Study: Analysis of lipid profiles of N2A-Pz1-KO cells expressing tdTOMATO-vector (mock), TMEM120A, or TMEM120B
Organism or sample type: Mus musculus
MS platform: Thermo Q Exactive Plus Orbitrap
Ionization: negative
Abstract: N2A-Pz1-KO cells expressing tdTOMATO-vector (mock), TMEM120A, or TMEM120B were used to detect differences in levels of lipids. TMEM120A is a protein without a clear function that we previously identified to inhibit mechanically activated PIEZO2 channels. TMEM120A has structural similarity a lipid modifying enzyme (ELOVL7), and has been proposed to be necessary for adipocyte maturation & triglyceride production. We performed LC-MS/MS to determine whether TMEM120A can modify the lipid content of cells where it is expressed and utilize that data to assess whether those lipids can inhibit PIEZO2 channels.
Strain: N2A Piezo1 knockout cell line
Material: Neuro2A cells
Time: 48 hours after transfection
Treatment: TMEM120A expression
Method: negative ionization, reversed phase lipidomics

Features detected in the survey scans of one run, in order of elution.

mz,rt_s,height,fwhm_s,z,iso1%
919.555,783,6.1e4,4,-,-
905.603,783,6.0e4,4,-,-
985.835,783,5.8e4,6,-,-
749.574,783,4.8e4,4,-,-
445.063,783,4.5e4,4,-,-
497.167,783,3.9e4,11,-,-
201.113,783,3.9e4,7,-,-
823.599,784,3.1e5,8,-,-
687.535,784,2.2e5,4,1,35
899.567,784,2.1e5,12,1,60
925.589,784,1.6e5,6,1,57
528.427,784,9.1e4,11,1,29
534.000,784,7.6e4,26,-,-
487.360,784,6.0e4,10,-,-
551.540,784,5.8e4,9,-,-
859.557,784,4.8e4,4,-,-
688.483,784,4.5e4,11,-,-
286.000,784,4.4e4,7,-,-
531.401,784,4.0e4,3,-,-
860.612,784,4.0e4,3,-,-
718.467,784,1.7e5,10,1,42
443.336,784,1.3e5,9,-,-
928.594,784,8.1e4,11,-,-
763.499,784,6.4e4,10,-,-
428.379,784,4.9e4,5,-,-
948.583,785,2.6e5,16,-,-
832.325,785,1.1e5,8,-,-
842.536,785,6.5e4,16,-,-
953.578,785,6.2e4,10,1,73
263.034,785,5.4e4,20,-,-
668.656,785,4.9e4,10,-,-
608.393,785,4.9e4,12,-,-
807.560,785,2.1e5,17,-,-
748.552,785,2.1e5,12,-,-
399.329,785,1.9e5,10,-,-
827.582,785,1.1e5,13,-,-
687.546,785,1.0e5,8,-,-
409.369,785,9.5e4,8,-,-
896.576,785,7.4e4,8,-,-
1051.573,785,5.0e4,7,-,-
267.144,785,4.8e4,5,-,-
789.567,785,4.8e4,4,-,-
245.984,785,4.4e4,11,-,-
709.450,786,2.0e5,10,1,27
496.972,786,6.2e4,18,-,-
957.572,786,5.1e4,9,-,-
253.144,786,4.7e4,16,-,-
475.030,786,4.3e4,7,-,-
219.030,786,4.3e4,4,-,-
851.587,786,4.2e4,9,-,-
947.579,786,1.1e5,8,-,-
762.496,786,1.1e5,17,-,-
634.409,786,6.8e4,15,-,-
929.557,786,5.6e4,7,-,-
267.160,786,5.5e4,12,-,-
233.045,786,5.1e4,10,-,-
227.165,786,4.0e4,7,-,-
243.179,786,4.0e4,8,-,-
801.550,787,9.3e4,14,-,-
659.513,787,5.3e4,15,-,-
202.940,787,4.8e4,10,-,-
732.483,787,4.5e4,16,-,-
215.092,787,4.4e4,4,-,-
610.505,787,4.0e4,5,-,-
788.977,787,5.3e4,24,-,-
988.798,787,5.1e4,6,-,-
492.888,787,4.8e4,17,-,-
970.576,788,2.9e5,13,-,-
873.580,788,2.2e5,7,-,-
751.535,788,1.8e5,12,1,29
928.553,788,9.2e4,7,-,-
743.503,788,6.7e4,10,-,-
781.503,788,5.0e4,4,-,-
289.034,788,4.2e4,6,-,-
740.501,788,3.0e5,8,1,41
549.524,788,1.7e5,10,1,39
920.564,788,5.4e4,12,-,-
832.533,788,4.8e4,7,-,-
580.495,788,4.1e4,7,-,-
760.496,789,1.1e5,11,-,-
791.529,789,8.9e4,3,-,-
661.481,789,6.2e4,8,-,-
383.353,789,2.1e5,20,-,-
734.462,789,1.9e5,15,1,37
832.572,789,1.7e5,17,-,-
1191.772,789,1.4e5,9,-,-
690.509,789,1.0e5,7,-,-
906.607,789,9.3e4,8,1,65
969.612,790,8.4e4,8,1,89
694.431,790,5.8e4,16,-,-
656.426,790,5.4e4,10,-,-
316.907,790,4.6e4,7,-,-
724.502,790,2.2e5,12,1,27
734.537,790,1.1e5,6,-,-
878.659,790,1.0e5,5,-,-
676.421,790,7.1e4,27,-,-
593.551,790,5.3e4,8,-,-
651.912,790,5.0e4,13,-,-
705.489,790,4.6e4,4,-,-
835.571,790,4.2e4,4,-,-
690.436,791,2.9e5,18,-,-
897.589,791,2.0e5,8,1,64
1192.776,791,1.2e5,5,1,43
795.649,791,8.2e4,7,-,-
747.499,791,6.4e4,10,-,-
607.381,791,5.3e4,7,-,-
623.376,791,4.5e4,6,-,-
546.447,791,5.4e4,9,-,-
896.576,791,5.2e4,4,-,-
816.568,792,1.4e5,13,-,-
733.540,792,1.2e5,9,-,-
695.508,792,1.2e5,6,-,-
736.550,792,5.9e4,8,-,-
265.144,792,4.2e4,10,-,-
995.588,792,4.1e4,7,-,-
859.555,792,3.9e4,5,-,-
772.552,792,1.9e5,17,1,61
572.472,792,1.3e5,6,-,-
691.440,792,1.2e5,10,-,-
857.556,792,1.0e5,6,-,-
570.501,792,9.5e4,5,-,-
892.532,792,8.7e4,5,-,-
257.239,792,7.2e4,5,-,-
746.346,792,6.8e4,11,-,-
668.456,792,6.3e4,7,-,-
299.223,793,7.8e4,10,-,-
288.998,793,6.0e4,34,-,-
211.134,793,5.6e4,35,-,-
270.252,793,5.3e4,13,-,-
443.391,793,4.6e4,10,-,-
389.270,793,4.6e4,7,-,-
902.587,793,1.7e5,13,-,-
425.363,793,1.6e5,17,1,35
606.377,793,1.4e5,10,-,-
742.335,793,8.2e4,9,-,-
814.526,793,5.0e4,3,-,-
283.228,793,4.9e4,13,-,-
494.969,793,4.5e4,8,-,-
316.254,793,4.5e4,2,-,-
803.545,793,4.0e4,2,-,-
416.022,793,3.9e4,4,-,-
694.504,794,2.4e5,8,-,-
544.450,794,1.6e5,8,1,37
662.476,794,1.5e5,11,-,-
340.330,794,5.8e4,15,-,-
888.472,794,5.0e4,5,-,-
241.181,794,4.6e4,6,-,-
901.583,795,3.0e5,12,-,-
633.486,795,2.6e5,14,-,-
250.145,795,2.4e5,11,1,21
382.377,795,1.7e5,15,1,24
749.953,795,1.3e5,11,-,-
722.535,795,1.2e5,11,-,-
804.568,795,1.1e5,12,-,-
1102.216,795,5.9e4,4,-,-
934.581,795,5.1e4,12,-,-
848.523,795,5.1e4,7,-,-
470.421,795,4.4e4,5,-,-
717.512,796,1.2e5,4,-,-
257.239,796,7.8e4,5,-,-
794.593,796,6.5e4,11,1,46
1015.817,796,5.6e4,6,-,-
932.623,796,5.2e4,7,-,-
492.889,796,5.1e4,11,-,-
787.515,796,4.7e4,7,-,-
508.473,796,4.2e4,5,-,-
233.155,796,1.1e5,87,-,-
759.557,796,1.0e5,8,-,-
762.530,796,7.5e4,7,-,-
718.525,796,4.7e4,3,-,-
934.602,796,4.6e4,10,-,-
660.424,796,4.4e4,10,-,-
748.949,797,3.0e5,11,2,87
1114.723,797,1.7e5,7,2,102
720.520,797,5.3e4,16,-,-
971.588,797,2.5e5,12,1,54
954.570,797,1.7e5,11,1,46
716.525,797,1.6e5,9,-,-
713.497,797,1.1e5,12,-,-
1014.814,797,8.4e4,10,-,-
749.517,797,6.2e4,5,-,-
347.277,797,5.7e4,8,-,-
723.538,797,5.5e4,12,-,-
202.940,797,5.2e4,5,-,-
799.664,797,4.9e4,4,-,-
649.392,797,4.5e4,4,-,-
239.096,797,4.2e4,4,-,-
853.583,798,3.0e5,17,-,-
764.604,798,2.0e5,7,-,-
794.541,798,1.9e5,13,-,-
632.393,798,1.3e5,15,1,36
412.285,798,9.8e4,12,-,-
663.480,798,7.3e4,11,-,-
789.851,798,5.0e4,10,-,-
661.481,798,4.3e4,6,-,-
201.113,798,4.3e4,5,-,-
379.252,798,4.1e4,10,-,-
634.490,798,1.1e5,13,-,-
678.473,798,9.2e4,13,1,32
858.552,798,6.6e4,12,-,-
